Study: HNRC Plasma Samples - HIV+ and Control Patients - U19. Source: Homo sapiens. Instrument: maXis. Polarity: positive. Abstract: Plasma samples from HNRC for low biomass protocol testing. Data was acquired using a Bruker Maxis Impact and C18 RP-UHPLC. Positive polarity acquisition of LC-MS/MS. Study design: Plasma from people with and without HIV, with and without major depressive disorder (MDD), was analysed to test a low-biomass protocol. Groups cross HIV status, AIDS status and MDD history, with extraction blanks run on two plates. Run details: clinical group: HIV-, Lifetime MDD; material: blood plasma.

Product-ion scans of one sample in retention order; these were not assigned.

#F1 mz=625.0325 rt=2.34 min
477.9890 | 5; 540.0059 | 12; 558.0172 | 4; 622.0289 | 100; 623.0320 | 18

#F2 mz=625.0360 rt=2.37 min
477.9898 | 5; 540.0069 | 13; 558.0172 | 4; 622.0289 | 100; 623.0321 | 19

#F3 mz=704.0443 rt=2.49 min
84.0808 | 5; 84.9587 | 4; 602.0226 | 19; 643.9467 | 4; 644.0089 | 100; 645.0146 | 21; 685.9649 | 5

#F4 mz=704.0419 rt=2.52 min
602.0247 | 8; 603.0317 | 4; 622.0226 | 8; 644.0109 | 100; 645.0131 | 13

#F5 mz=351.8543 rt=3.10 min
70.0645 | 7; 84.0453 | 17; 86.0956 | 11; 110.0702 | 20; 150.0571 | 7; 158.0913 | 20; 166.0611 | 8; 167.0920 | 8; 175.1189 | 14; 195.0865 | 11; 196.0693 | 8; 197.1017 | 11; 197.1299 | 7; 208.0725 | 23; 225.0985 | 100; 226.1003 | 15; 238.0829 | 10; 272.1351 | 20; 278.1223 | 8; 289.1624 | 30; 296.1368 | 34; 297.1343 | 7

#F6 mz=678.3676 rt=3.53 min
86.0965 | 4; 101.0714 | 6; 128.1066 | 6; 173.1283 | 100; 174.1313 | 10; 175.1195 | 11; 201.1230 | 37; 240.1356 | 12; 258.1447 | 17; 304.1620 | 4; 327.1658 | 6; 329.1797 | 5; 339.2017 | 7; 341.1841 | 4; 345.1783 | 11; 422.2343 | 4; 440.2516 | 9; 511.2887 | 6; 625.3320 | 7; 642.3583 | 38; 643.3605 | 17; 678.3665 | 3

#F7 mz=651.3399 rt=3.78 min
70.0652 | 7; 136.0752 | 31; 165.0529 | 29; 182.0816 | 57; 193.0967 | 24; 202.0830 | 11; 239.1027 | 40; 241.1311 | 6; 259.1076 | 8; 296.1250 | 12; 335.1403 | 6; 353.1470 | 8; 402.2185 | 6; 415.1938 | 6; 440.1780 | 7; 470.2556 | 11; 540.3033 | 24; 540.8014 | 10; 554.2986 | 100; 554.8008 | 72; 555.3012 | 14; 602.8204 | 6

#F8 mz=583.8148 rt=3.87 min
70.0661 | 23; 129.1015 | 32; 133.0602 | 9; 155.0797 | 34; 169.1306 | 14; 185.0930 | 9; 190.0801 | 17; 197.1306 | 13; 198.1351 | 8; 213.0879 | 39; 260.1410 | 12; 270.1075 | 22; 287.1354 | 100; 288.1373 | 22; 326.1723 | 41; 327.1746 | 11; 353.2205 | 23; 377.2216 | 8; 409.2083 | 7; 425.2413 | 24; 522.2811 | 13; 558.0158 | 17

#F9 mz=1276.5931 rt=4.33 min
187.1433 | 20; 215.1380 | 39; 344.1813 | 100; 345.1859 | 16; 429.2720 | 8; 453.1717 | 8; 457.2632 | 36; 458.2679 | 10; 471.1858 | 31; 472.1746 | 10; 927.4266 | 8; 928.4216 | 9; 1047.9636 | 25; 1048.4537 | 36; 1048.9657 | 30; 1049.4585 | 13; 1049.9644 | 9; 1169.5168 | 45; 1170.5236 | 37; 1171.5210 | 15; 1172.5247 | 8; 1276.5879 | 30

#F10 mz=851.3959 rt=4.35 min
104.0542 | 14; 185.0940 | 16; 187.1449 | 32; 212.1041 | 11; 213.0885 | 10; 215.1397 | 85; 216.1404 | 10; 344.1827 | 100; 345.1852 | 20; 385.1376 | 12; 429.2720 | 13; 457.2652 | 28; 458.2680 | 12; 471.1888 | 32; 472.1794 | 18; 585.2635 | 49; 585.7668 | 25; 586.2664 | 15; 682.2778 | 15; 785.3925 | 20; 813.3232 | 13; 814.2974 | 13

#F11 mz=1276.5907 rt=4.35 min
187.1439 | 24; 215.1384 | 44; 216.1454 | 14; 344.1815 | 100; 345.1868 | 27; 429.2743 | 22; 457.2642 | 41; 471.1830 | 26; 472.1628 | 11; 554.3143 | 13; 785.3970 | 11; 926.4092 | 16; 927.4412 | 16; 1047.9576 | 29; 1048.4563 | 46; 1048.9567 | 29; 1049.4706 | 18; 1049.9624 | 21; 1169.5214 | 59; 1170.5184 | 46; 1171.5222 | 16; 1276.5839 | 49

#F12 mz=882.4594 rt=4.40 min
86.0975 | 17; 136.0760 | 31; 183.1509 | 35; 211.1441 | 40; 243.1133 | 13; 245.1870 | 14; 249.1588 | 33; 250.1629 | 12; 270.1427 | 6; 277.1535 | 18; 324.2202 | 7; 342.2399 | 100; 343.2444 | 16; 415.1507 | 6; 443.2877 | 14; 448.2205 | 7; 463.1854 | 7; 476.9736 | 5; 622.0323 | 6; 691.2900 | 6; 838.7665 | 6; 882.4512 | 20

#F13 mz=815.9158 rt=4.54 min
110.0710 | 58; 175.1183 | 19; 225.0991 | 27; 292.1047 | 12; 304.1049 | 16; 322.1155 | 34; 340.1241 | 66; 399.1633 | 13; 401.2887 | 13; 409.1487 | 26; 427.1582 | 57; 428.1608 | 18; 522.2299 | 24; 540.2457 | 14; 641.2891 | 11; 661.3681 | 14; 714.3883 | 21; 714.8889 | 21; 715.3900 | 11; 806.4095 | 15; 806.9133 | 18; 815.9182 | 100

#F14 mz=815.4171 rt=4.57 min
110.0720 | 38; 175.1190 | 17; 197.1029 | 6; 225.0988 | 25; 304.1027 | 14; 312.1302 | 6; 322.1153 | 24; 340.1250 | 55; 341.1287 | 10; 399.1613 | 9; 409.1470 | 20; 427.1567 | 43; 428.1560 | 6; 522.2320 | 13; 540.2407 | 11; 705.8820 | 10; 714.3906 | 16; 714.8920 | 13; 806.4149 | 18; 806.9131 | 16; 807.4056 | 9; 815.4165 | 100

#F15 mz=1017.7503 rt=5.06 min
120.0820 | 14; 132.0800 | 11; 156.0753 | 10; 169.1343 | 11; 187.0870 | 11; 246.1244 | 39; 249.1237 | 12; 270.1170 | 9; 274.1181 | 100; 275.1213 | 18; 277.1192 | 10; 414.1614 | 9; 421.1876 | 31; 422.1967 | 9; 550.2277 | 18; 569.2289 | 55; 570.2331 | 18; 765.3495 | 40; 766.3580 | 14; 767.3603 | 9; 836.3837 | 17; 908.4393 | 8

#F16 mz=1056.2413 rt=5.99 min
86.0967 | 59; 129.1012 | 23; 147.0774 | 15; 169.1345 | 67; 197.1285 | 17; 248.1253 | 25; 254.1502 | 12; 310.2158 | 23; 367.2343 | 44; 368.2368 | 12; 395.2268 | 44; 396.2328 | 11; 439.2556 | 21; 492.2780 | 15; 563.3528 | 13; 591.3444 | 26; 592.3485 | 10; 603.3409 | 15; 924.5034 | 22; 924.8286 | 33; 925.1739 | 22; 1056.2388 | 100

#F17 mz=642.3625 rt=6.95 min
122.0615 | 8; 134.0597 | 7; 140.0711 | 14; 152.0717 | 14; 170.0798 | 6; 188.0910 | 35; 206.1016 | 8; 220.0368 | 6; 324.0816 | 7; 335.0706 | 4; 339.2896 | 100; 340.2941 | 13; 421.2078 | 4; 540.3123 | 15; 541.3162 | 9; 547.0981 | 4; 548.4689 | 4; 558.3182 | 23; 559.3279 | 18; 572.1821 | 4; 588.3282 | 6; 606.3469 | 4

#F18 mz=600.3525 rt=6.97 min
122.0611 | 54; 140.0723 | 24; 152.0715 | 25; 155.0124 | 13; 170.0839 | 8; 188.0918 | 85; 189.0917 | 12; 206.1035 | 15; 220.0371 | 56; 221.0370 | 10; 222.0417 | 7; 276.0644 | 30; 306.0752 | 10; 339.2886 | 13; 392.3161 | 6; 467.2117 | 6; 498.2953 | 9; 516.3079 | 100; 517.3092 | 26; 518.3232 | 6; 546.3235 | 11; 565.3390 | 6

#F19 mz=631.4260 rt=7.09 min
140.0727 | 5; 170.0792 | 3; 188.0941 | 4; 317.1804 | 29; 318.1814 | 11; 335.1891 | 100; 336.1938 | 17; 337.2078 | 6; 353.1996 | 81; 354.2030 | 24; 355.2103 | 4; 544.3350 | 7; 546.3218 | 4; 595.4048 | 6

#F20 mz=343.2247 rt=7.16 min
93.0703 | 30; 120.0812 | 58; 131.0548 | 37; 133.0816 | 33; 143.0861 | 36; 146.0976 | 28; 162.0938 | 45; 164.1056 | 37; 174.0924 | 36; 180.1042 | 47; 192.1008 | 70; 200.1463 | 34; 203.1137 | 37; 284.2375 | 42; 298.2549 | 35; 303.2325 | 38; 326.2477 | 100; 327.2513 | 58; 341.1746 | 44; 341.2175 | 30; 343.2220 | 52

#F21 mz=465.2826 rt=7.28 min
95.0858 | 7; 155.0118 | 5; 292.3004 | 100; 293.3032 | 16; 310.3125 | 37; 311.3155 | 9; 390.2737 | 9; 446.3023 | 8; 465.2844 | 31

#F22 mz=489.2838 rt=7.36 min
95.0845 | 6; 129.0714 | 6; 145.1018 | 16; 157.1003 | 9; 159.1213 | 6; 187.1272 | 6; 187.1538 | 7; 293.2263 | 17; 311.2365 | 12; 341.1788 | 21; 359.1876 | 9; 361.2050 | 10; 489.2800 | 100

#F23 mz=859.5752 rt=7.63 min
439.2205 | 11; 440.2263 | 3; 441.2814 | 100; 442.2881 | 25; 443.2871 | 5

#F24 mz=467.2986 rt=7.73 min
131.0863 | 4; 155.0098 | 7; 294.3155 | 100; 295.3192 | 21; 312.3271 | 17; 313.2494 | 4; 313.3306 | 5; 392.2889 | 7; 393.2933 | 3; 448.3176 | 9; 467.2990 | 30

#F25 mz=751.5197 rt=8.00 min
437.1983 | 3; 751.5200 | 100

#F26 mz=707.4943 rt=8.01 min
467.2938 | 3; 707.4930 | 100

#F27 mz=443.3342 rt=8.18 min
95.0853 | 4; 97.0660 | 4; 125.0955 | 6; 137.1310 | 3; 139.1141 | 10; 163.1494 | 5; 175.0306 | 4; 175.1452 | 3; 176.9921 | 12; 263.2441 | 4; 285.1763 | 3; 303.1798 | 4; 341.1754 | 4; 361.3480 | 7; 362.3449 | 4; 371.3259 | 4; 377.3360 | 3; 389.3407 | 42; 390.3473 | 10; 441.2404 | 18; 443.3332 | 100

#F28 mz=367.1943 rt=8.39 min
97.9674 | 5; 105.0013 | 7; 123.0124 | 6; 146.9949 | 4; 153.0222 | 4; 179.0391 | 3; 183.0719 | 4; 191.0364 | 6; 197.0450 | 4; 209.0487 | 5; 217.0807 | 3; 227.0577 | 8; 237.0795 | 4; 267.0883 | 6; 329.2412 | 3; 367.1953 | 100

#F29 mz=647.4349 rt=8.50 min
343.1948 | 100; 344.1991 | 23; 345.2017 | 3; 361.2062 | 43; 362.2082 | 9; 645.4258 | 4

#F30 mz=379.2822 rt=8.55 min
98.9837 | 15; 155.0078 | 13; 319.1920 | 19; 321.2296 | 5; 337.2054 | 26; 377.1491 | 5; 379.2819 | 100

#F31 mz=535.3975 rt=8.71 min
96.0883 | 3; 219.1364 | 6; 279.2281 | 3; 339.2511 | 100; 340.2563 | 19; 341.2556 | 5; 421.2337 | 7; 533.3817 | 13; 535.3964 | 21

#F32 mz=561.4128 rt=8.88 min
281.1735 | 3; 283.1889 | 1; 301.2099 | 1; 302.2148 | 1; 337.2370 | 4; 338.2394 | 1; 339.2510 | 2; 543.3988 | 2; 544.4070 | 1; 558.3840 | 1; 559.1321 | 1; 559.3955 | 5; 561.4124 | 100

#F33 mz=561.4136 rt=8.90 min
165.0892 | 1; 211.0938 | 1; 245.2240 | 1; 247.1634 | 1; 281.1731 | 4; 282.1731 | 1; 283.1865 | 3; 328.1544 | 1; 337.2353 | 4; 338.2390 | 1; 339.2483 | 5; 340.2523 | 1; 525.3561 | 1; 527.3039 | 1; 543.4039 | 2; 544.4043 | 1; 558.3907 | 1; 559.1279 | 14; 559.3392 | 1; 559.4005 | 7; 561.4124 | 100

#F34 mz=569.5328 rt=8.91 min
113.0767 | 6; 117.0744 | 5; 123.1143 | 5; 131.0856 | 5; 147.0851 | 6; 179.1429 | 5; 267.1296 | 6; 313.2874 | 9; 317.2466 | 7; 331.3061 | 5; 507.2820 | 5; 513.2971 | 31; 514.2941 | 14; 526.3062 | 5; 535.3337 | 65; 536.3417 | 8; 551.5191 | 8; 552.5234 | 10; 553.5300 | 5; 566.6191 | 5; 567.4025 | 9; 569.5310 | 100

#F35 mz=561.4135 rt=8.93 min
281.1742 | 14; 282.1765 | 3; 283.1885 | 3; 337.2365 | 3; 339.2507 | 10; 340.2576 | 3; 543.4043 | 3; 559.1306 | 65; 559.3940 | 15; 561.4117 | 100

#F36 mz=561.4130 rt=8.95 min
109.0987 | 2; 281.1732 | 15; 282.1743 | 2; 282.2790 | 2; 283.1122 | 3; 283.1861 | 5; 337.2314 | 3; 339.2512 | 14; 340.2553 | 2; 373.2361 | 2; 423.2527 | 2; 543.4107 | 5; 544.4080 | 3; 558.4649 | 2; 559.1315 | 36; 559.3975 | 23; 561.4127 | 100

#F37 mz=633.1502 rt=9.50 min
223.0665 | 3; 224.0622 | 2; 225.0617 | 5; 281.0499 | 2; 285.0109 | 3; 286.0113 | 4; 287.0087 | 2; 297.0849 | 2; 299.0653 | 3; 300.0607 | 3; 301.0629 | 3; 335.2192 | 2; 355.0713 | 6; 356.0703 | 6; 357.0669 | 11; 358.0665 | 5; 359.0315 | 2; 359.0611 | 2; 361.0285 | 3; 372.0989 | 2; 373.0992 | 2; 633.1490 | 100

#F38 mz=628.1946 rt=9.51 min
73.0472 | 11; 207.0348 | 7; 223.0641 | 61; 224.0661 | 11; 225.0430 | 31; 266.9988 | 17; 281.0525 | 15; 282.0539 | 8; 285.0100 | 32; 286.0088 | 13; 297.0847 | 8; 299.0601 | 37; 300.0624 | 11; 341.0184 | 11; 355.0698 | 100; 356.0699 | 40; 357.0690 | 22; 359.0264 | 24; 360.0268 | 7; 371.1026 | 20; 372.1019 | 8; 429.0929 | 10

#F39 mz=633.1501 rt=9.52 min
151.0419 | 2; 167.0540 | 2; 185.0087 | 2; 223.0644 | 7; 224.0678 | 3; 225.0550 | 5; 227.0386 | 2; 285.0112 | 4; 286.0138 | 3; 287.0063 | 3; 299.0621 | 3; 355.0681 | 6; 356.0714 | 6; 357.0700 | 10; 358.0829 | 2; 361.0262 | 2; 372.0984 | 2; 373.0971 | 2; 431.0887 | 2; 615.4499 | 2; 631.4564 | 4; 633.1505 | 100

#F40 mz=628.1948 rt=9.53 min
149.0440 | 10; 207.0324 | 10; 223.0636 | 43; 224.0640 | 9; 225.0425 | 20; 267.0015 | 10; 281.0518 | 17; 282.0512 | 8; 285.0101 | 32; 286.0112 | 9; 299.0610 | 33; 300.0601 | 11; 301.0605 | 11; 343.0182 | 7; 355.0698 | 100; 356.0728 | 24; 357.0664 | 21; 359.0310 | 20; 360.0283 | 6; 371.1046 | 19; 429.0847 | 13; 430.0875 | 7

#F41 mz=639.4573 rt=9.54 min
95.0868 | 6; 339.1921 | 5; 359.2169 | 42; 360.2209 | 9; 361.0656 | 8; 361.2343 | 17; 425.1293 | 6; 619.4394 | 5; 636.1444 | 22; 636.4150 | 5; 636.4703 | 6; 637.1487 | 11; 637.3584 | 8; 637.4319 | 11; 639.4584 | 100

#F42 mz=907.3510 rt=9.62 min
119.0856 | 1; 283.0183 | 1; 515.2003 | 1; 886.3690 | 1; 887.3834 | 1; 907.3509 | 100

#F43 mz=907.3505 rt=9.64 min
119.0860 | 2; 283.0206 | 3; 769.3001 | 1; 907.3524 | 100

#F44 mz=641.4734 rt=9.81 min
325.2086 | 4; 343.2158 | 3; 359.2193 | 8; 361.2340 | 100; 362.2366 | 13; 363.2399 | 4; 639.4642 | 6; 641.4728 | 43

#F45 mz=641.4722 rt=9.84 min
325.2158 | 3; 359.2200 | 19; 360.2191 | 5; 361.2328 | 100; 362.2392 | 26; 363.2422 | 3; 639.4614 | 5; 641.4710 | 54

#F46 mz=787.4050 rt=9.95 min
284.8083 | 4; 337.2402 | 8; 339.2538 | 31; 340.2483 | 5; 341.2035 | 5; 617.4695 | 7; 618.4841 | 4; 619.4894 | 100; 620.4913 | 40; 621.4922 | 9; 622.5099 | 4; 785.5784 | 4

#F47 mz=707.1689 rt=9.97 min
167.0562 | 2; 223.0679 | 2; 224.0668 | 2; 225.0605 | 2; 227.0392 | 2; 285.0115 | 3; 286.0192 | 2; 299.0616 | 4; 301.0609 | 2; 343.0158 | 2; 355.0697 | 7; 356.0686 | 4; 357.0763 | 5; 358.0645 | 2; 359.0268 | 4; 361.0285 | 4; 371.1006 | 2; 372.0950 | 2; 373.0983 | 2; 431.0850 | 4; 705.5307 | 2; 707.1692 | 100

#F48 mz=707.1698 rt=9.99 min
149.0441 | 2; 223.0632 | 5; 224.0651 | 3; 225.0440 | 2; 286.0091 | 3; 287.0064 | 4; 299.0616 | 5; 300.0645 | 3; 301.0606 | 6; 343.0128 | 2; 355.0698 | 8; 356.0699 | 4; 357.0674 | 10; 358.0707 | 4; 359.0283 | 4; 361.0266 | 4; 371.0988 | 2; 372.1015 | 2; 373.1026 | 3; 430.0898 | 3; 431.0861 | 2; 707.1680 | 100

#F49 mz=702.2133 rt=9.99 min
149.0448 | 8; 223.0638 | 49; 224.0622 | 8; 225.0432 | 17; 267.0012 | 12; 281.0508 | 15; 285.0106 | 32; 297.0836 | 10; 299.0625 | 49; 300.0632 | 14; 301.0595 | 9; 341.0166 | 15; 355.0700 | 100; 356.0704 | 33; 357.0698 | 22; 359.0285 | 41; 360.0280 | 11; 361.0237 | 9; 371.1010 | 25; 372.1013 | 10; 429.0891 | 25; 430.0910 | 10

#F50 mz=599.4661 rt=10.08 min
97.0605 | 6; 133.1010 | 13; 145.1023 | 6; 151.1133 | 12; 151.1502 | 10; 165.1289 | 6; 167.1440 | 6; 189.1648 | 7; 195.0988 | 10; 209.0815 | 7; 221.2271 | 7; 245.2237 | 9; 263.2378 | 8; 281.2459 | 14; 282.2528 | 8; 299.2588 | 11; 319.2274 | 7; 321.2390 | 8; 561.4883 | 13; 579.4995 | 6; 597.4485 | 33; 599.4639 | 100

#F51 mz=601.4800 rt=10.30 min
267.1317 | 5; 284.8173 | 8; 301.2115 | 8; 319.2252 | 10; 321.2403 | 11; 322.2439 | 6; 324.2052 | 10; 599.2715 | 5; 599.4691 | 23; 601.4820 | 100

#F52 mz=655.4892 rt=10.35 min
119.0850 | 8; 209.0880 | 5; 284.8166 | 8; 319.2271 | 11; 341.2117 | 16; 343.2239 | 25; 344.2284 | 8; 375.2563 | 6; 617.4145 | 8; 621.4455 | 6; 623.4605 | 6; 653.4784 | 9; 655.4900 | 100

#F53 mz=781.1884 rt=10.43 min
167.0551 | 3; 223.0661 | 7; 225.0608 | 3; 281.0500 | 3; 285.0117 | 4; 287.0056 | 3; 299.0622 | 10; 300.0630 | 4; 301.0610 | 5; 355.0709 | 12; 356.0733 | 10; 357.0692 | 16; 358.0684 | 6; 359.0303 | 3; 359.0640 | 3; 360.0323 | 5; 361.0258 | 3; 371.1024 | 5; 372.1012 | 5; 373.1012 | 5; 431.0925 | 3; 781.1885 | 100

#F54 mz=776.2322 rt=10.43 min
149.0443 | 9; 223.0634 | 30; 225.0435 | 8; 267.0003 | 8; 281.0517 | 12; 285.0098 | 20; 297.0811 | 9; 299.0622 | 47; 300.0625 | 13; 341.0164 | 10; 355.0699 | 100; 356.0700 | 36; 357.0699 | 23; 359.0298 | 39; 360.0302 | 12; 371.1034 | 33; 372.1026 | 13; 373.0934 | 10; 429.0905 | 20; 430.0873 | 9; 431.0871 | 7; 445.1194 | 9

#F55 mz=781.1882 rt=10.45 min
223.0641 | 5; 224.0655 | 2; 225.0468 | 3; 281.0500 | 2; 285.0101 | 4; 286.0108 | 3; 287.0084 | 2; 299.0630 | 8; 300.0626 | 6; 301.0581 | 5; 342.0180 | 2; 355.0703 | 11; 356.0706 | 8; 357.0686 | 13; 358.0650 | 4; 359.0281 | 6; 360.0302 | 4; 361.0270 | 6; 371.1002 | 4; 373.1002 | 5; 431.0901 | 4; 781.1884 | 100

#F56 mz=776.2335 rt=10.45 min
149.0460 | 8; 167.0556 | 8; 223.0635 | 34; 225.0429 | 8; 266.9988 | 9; 281.0508 | 16; 285.0102 | 17; 297.0818 | 8; 299.0623 | 44; 300.0657 | 13; 341.0166 | 12; 355.0703 | 100; 356.0702 | 32; 357.0675 | 21; 359.0294 | 33; 360.0303 | 9; 361.0251 | 9; 371.1012 | 30; 372.1036 | 10; 429.0892 | 24; 430.0906 | 14; 445.1193 | 9

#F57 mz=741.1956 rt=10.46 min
147.0661 | 8; 149.0436 | 21; 164.9198 | 12; 167.0561 | 22; 221.0844 | 10; 225.0436 | 16; 239.0962 | 30; 281.0513 | 30; 282.0504 | 8; 285.0135 | 12; 299.0623 | 100; 300.0646 | 21; 301.0601 | 13; 341.0164 | 15; 344.9762 | 16; 355.0681 | 19; 359.0287 | 41; 360.0296 | 18; 361.0241 | 8; 415.0335 | 17; 416.0390 | 11; 429.0917 | 12

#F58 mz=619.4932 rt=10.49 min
289.9427 | 7; 331.9539 | 9; 339.2529 | 4; 351.9599 | 9; 352.9470 | 4; 353.9598 | 4; 371.9665 | 4; 373.9623 | 4; 393.9700 | 18; 395.9662 | 4; 413.9783 | 12; 415.9717 | 11; 455.9893 | 23; 457.9840 | 5; 475.9952 | 19; 477.9900 | 43; 478.9874 | 4; 540.0065 | 100; 541.0103 | 10; 558.0172 | 35; 559.0181 | 4; 619.4958 | 4

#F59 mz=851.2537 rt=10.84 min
223.0638 | 19; 266.9993 | 9; 281.0550 | 12; 285.0099 | 17; 286.0042 | 8; 297.0804 | 11; 299.0614 | 22; 300.0614 | 11; 341.0170 | 7; 355.0689 | 100; 356.0717 | 46; 357.0676 | 22; 359.0287 | 29; 360.0297 | 10; 371.1017 | 34; 372.1003 | 15; 373.0953 | 9; 429.0912 | 18; 430.0880 | 10; 431.0866 | 8; 445.1152 | 16; 446.1171 | 7

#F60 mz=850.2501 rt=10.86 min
149.0449 | 6; 223.0629 | 22; 225.0455 | 7; 266.9977 | 6; 281.0517 | 11; 285.0103 | 20; 297.0840 | 8; 299.0617 | 31; 300.0621 | 7; 341.0179 | 9; 355.0700 | 100; 356.0711 | 31; 357.0694 | 18; 359.0294 | 28; 360.0302 | 7; 371.1003 | 42; 372.1028 | 12; 373.0950 | 7; 429.0902 | 23; 430.0875 | 10; 431.0873 | 8; 445.1203 | 9

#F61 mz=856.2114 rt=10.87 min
223.0633 | 16; 285.0072 | 12; 287.0094 | 9; 299.0620 | 23; 300.0640 | 9; 301.0613 | 18; 355.0708 | 41; 356.0695 | 37; 357.0684 | 50; 358.0696 | 23; 359.0297 | 15; 359.0650 | 9; 360.0273 | 11; 361.0246 | 19; 362.0281 | 9; 371.1006 | 11; 372.1009 | 11; 373.0974 | 22; 430.0894 | 10; 431.0870 | 17; 432.0882 | 12; 856.2075 | 100

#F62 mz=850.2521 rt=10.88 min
149.0442 | 6; 223.0640 | 21; 225.0437 | 8; 267.0007 | 6; 281.0524 | 12; 285.0096 | 19; 297.0826 | 9; 299.0619 | 36; 300.0631 | 10; 341.0186 | 10; 355.0703 | 100; 356.0703 | 35; 357.0693 | 20; 359.0295 | 39; 360.0314 | 11; 371.1012 | 35; 372.1007 | 14; 373.0953 | 9; 429.0890 | 25; 430.0902 | 10; 431.0858 | 7; 445.1198 | 12

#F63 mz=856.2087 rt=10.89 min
223.0645 | 15; 225.0415 | 10; 285.0104 | 13; 299.0607 | 14; 300.0599 | 11; 301.0613 | 15; 355.0719 | 48; 356.0710 | 38; 357.0688 | 51; 358.0685 | 24; 359.0283 | 13; 360.0296 | 19; 361.0258 | 21; 362.0255 | 11; 371.1027 | 15; 372.1036 | 11; 373.1032 | 19; 374.0988 | 10; 429.0893 | 10; 430.0894 | 11; 431.0878 | 12; 856.2056 | 100
